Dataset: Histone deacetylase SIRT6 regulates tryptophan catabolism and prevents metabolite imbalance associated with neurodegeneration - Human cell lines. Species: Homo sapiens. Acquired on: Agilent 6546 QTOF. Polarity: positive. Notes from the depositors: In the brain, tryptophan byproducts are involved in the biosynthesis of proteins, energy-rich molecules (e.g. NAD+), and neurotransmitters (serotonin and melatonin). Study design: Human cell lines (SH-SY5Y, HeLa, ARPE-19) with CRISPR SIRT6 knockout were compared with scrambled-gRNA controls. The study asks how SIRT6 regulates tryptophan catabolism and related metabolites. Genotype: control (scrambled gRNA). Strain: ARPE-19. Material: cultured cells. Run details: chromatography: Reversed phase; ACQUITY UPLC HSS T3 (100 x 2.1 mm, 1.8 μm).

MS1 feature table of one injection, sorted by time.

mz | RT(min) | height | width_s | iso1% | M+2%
243.134 | 3.98 | 2.1e4 | 8 | - | -
314.779 | 3.98 | 2.1e4 | 117 | - | -
146.117 | 3.98 | 1.6e4 | 18 | - | -
138.906 | 4.00 | 1.1e5 | 137 | - | -
96.922 | 4.00 | 5.4e4 | 149 | - | -
148.935 | 4.00 | 2.9e4 | 145 | - | -
258.817 | 4.00 | 1.6e4 | 109 | - | -
246.144 | 4.02 | 1.1e5 | 9 | 13 | -
247.128 | 4.02 | 9.6e4 | 8 | 12 | -
362.101 | 4.02 | 5.7e4 | 13 | 16 | -
196.865 | 4.02 | 4.4e4 | 108 | - | -
220.132 | 4.02 | 4.0e4 | 5 | - | -
256.820 | 4.02 | 3.3e4 | 104 | - | -
384.083 | 4.02 | 3.1e4 | 11 | 18 | -
653.888 | 4.02 | 2.6e4 | 122 | - | -
268.126 | 4.02 | 2.4e4 | 9 | - | -
269.110 | 4.02 | 1.7e4 | 6 | - | -
140.903 | 4.05 | 7.7e4 | 129 | - | -
171.062 | 4.05 | 6.6e4 | 6 | - | -
449.223 | 4.05 | 6.0e4 | 10 | 26 | -
471.205 | 4.05 | 1.7e4 | 10 | - | -
260.160 | 4.07 | 1.2e5 | 8 | 13 | -
243.074 | 4.07 | 4.2e4 | 8 | 17 | -
281.149 | 4.07 | 3.5e4 | 13 | 19 | -
206.893 | 4.07 | 2.3e4 | 113 | - | -
198.862 | 4.09 | 4.2e4 | 109 | - | -
552.968 | 4.09 | 2.5e4 | 198 | - | -
499.675 | 4.11 | 8.3e4 | 13 | 53 | -
259.105 | 4.11 | 2.9e4 | 9 | - | -
998.343 | 4.11 | 2.8e4 | 13 | 48 | -
254.823 | 4.11 | 2.8e4 | 105 | - | -
296.135 | 4.11 | 1.8e4 | 6 | - | -
976.362 | 4.11 | 1.6e4 | 13 | 55 | -
488.685 | 4.13 | 1.2e5 | 13 | 50 | -
117.091 | 4.17 | 5.8e4 | 6 | - | -
115.039 | 4.19 | 7.6e4 | 8 | 6 | -
177.013 | 4.19 | 3.1e4 | 5 | - | -
170.081 | 4.19 | 2.9e4 | 8 | - | -
249.126 | 4.19 | 2.6e4 | 10 | 14 | -
155.031 | 4.19 | 2.4e4 | 8 | - | -
640.854 | 4.19 | 1.9e4 | 152 | - | -
133.049 | 4.19 | 1.9e4 | 6 | - | -
176.074 | 4.21 | 7.0e4 | 8 | 9 | -
281.112 | 4.23 | 2.9e4 | 8 | 20 | -
121.974 | 4.23 | 2.9e4 | 152 | - | -
158.963 | 4.23 | 2.9e4 | 159 | - | -
553.206 | 4.25 | 7.3e4 | 13 | 62 | -
332.217 | 4.25 | 2.1e4 | 9 | 25 | -
575.187 | 4.25 | 1.7e4 | 11 | 66 | -
564.196 | 4.28 | 5.5e4 | 10 | 57 | -
255.131 | 4.30 | 4.7e4 | 9 | 14 | -
196.096 | 4.30 | 4.2e4 | 8 | 14 | -
223.107 | 4.32 | 1.3e5 | 8 | 13 | -
59.049 | 4.32 | 1.2e5 | 8 | - | -
135.101 | 4.32 | 1.0e5 | 6 | 8 | -
152.128 | 4.32 | 7.1e4 | 9 | - | -
225.120 | 4.32 | 6.3e4 | 9 | 13 | -
417.245 | 4.32 | 6.3e4 | 8 | 22 | -
194.117 | 4.32 | 4.4e4 | 28 | - | -
247.102 | 4.32 | 2.3e4 | 10 | - | -
215.042 | 4.32 | 2.1e4 | 6 | - | -
173.057 | 4.34 | 1.0e5 | 9 | 8 | 9
117.091 | 4.34 | 7.0e4 | 8 | - | -
118.094 | 4.34 | 3.7e4 | 69 | - | -
166.159 | 4.36 | 5.9e4 | 10 | 14 | -
201.073 | 4.36 | 3.5e4 | 6 | - | -
332.093 | 4.36 | 2.3e4 | 21 | - | -
101.059 | 4.40 | 3.1e4 | 8 | - | -
211.105 | 4.40 | 2.9e4 | 9 | - | -
100.112 | 4.40 | 2.3e4 | 9 | - | -
247.113 | 4.40 | 1.8e4 | 23 | - | -
370.139 | 4.44 | 4.8e4 | 6 | 22 | -
274.164 | 4.46 | 6.6e4 | 8 | 16 | -
231.170 | 4.48 | 1.3e5 | 9 | - | -
187.094 | 4.53 | 7.0e4 | 6 | - | -
401.202 | 4.55 | 1.7e4 | 11 | 26 | -
219.133 | 4.57 | 1.8e4 | 8 | - | -
208.133 | 4.59 | 1.4e5 | 8 | 13 | -
628.900 | 4.59 | 2.8e4 | 173 | - | -
618.872 | 4.59 | 1.8e4 | 157 | - | -
269.110 | 4.63 | 6.2e4 | 8 | 13 | -
332.217 | 4.63 | 1.6e4 | 8 | - | -
291.092 | 4.65 | 2.0e4 | 8 | - | -
203.139 | 4.67 | 7.2e4 | 8 | 13 | -
283.126 | 4.69 | 7.9e4 | 8 | 13 | -
243.133 | 4.69 | 7.8e4 | 8 | 13 | -
305.108 | 4.69 | 3.2e4 | 8 | - | -
187.057 | 4.71 | 2.3e4 | 6 | - | -
267.268 | 4.71 | 1.8e4 | 244 | - | -
300.191 | 4.73 | 3.1e4 | 15 | 15 | -
436.228 | 4.73 | 2.3e4 | 11 | 27 | -
307.165 | 4.76 | 1.7e4 | 9 | - | -
169.083 | 4.78 | 2.6e4 | 8 | - | -
65.013 | 4.82 | 3.1e4 | 174 | - | -
302.196 | 4.86 | 4.5e4 | 8 | 16 | -
254.117 | 4.86 | 3.5e4 | 6 | 25 | -
146.027 | 4.86 | 2.8e4 | 8 | - | -
264.126 | 4.88 | 8.1e4 | 8 | 14 | -
133.049 | 4.88 | 2.1e4 | 8 | - | -
115.039 | 4.90 | 6.1e4 | 8 | - | -
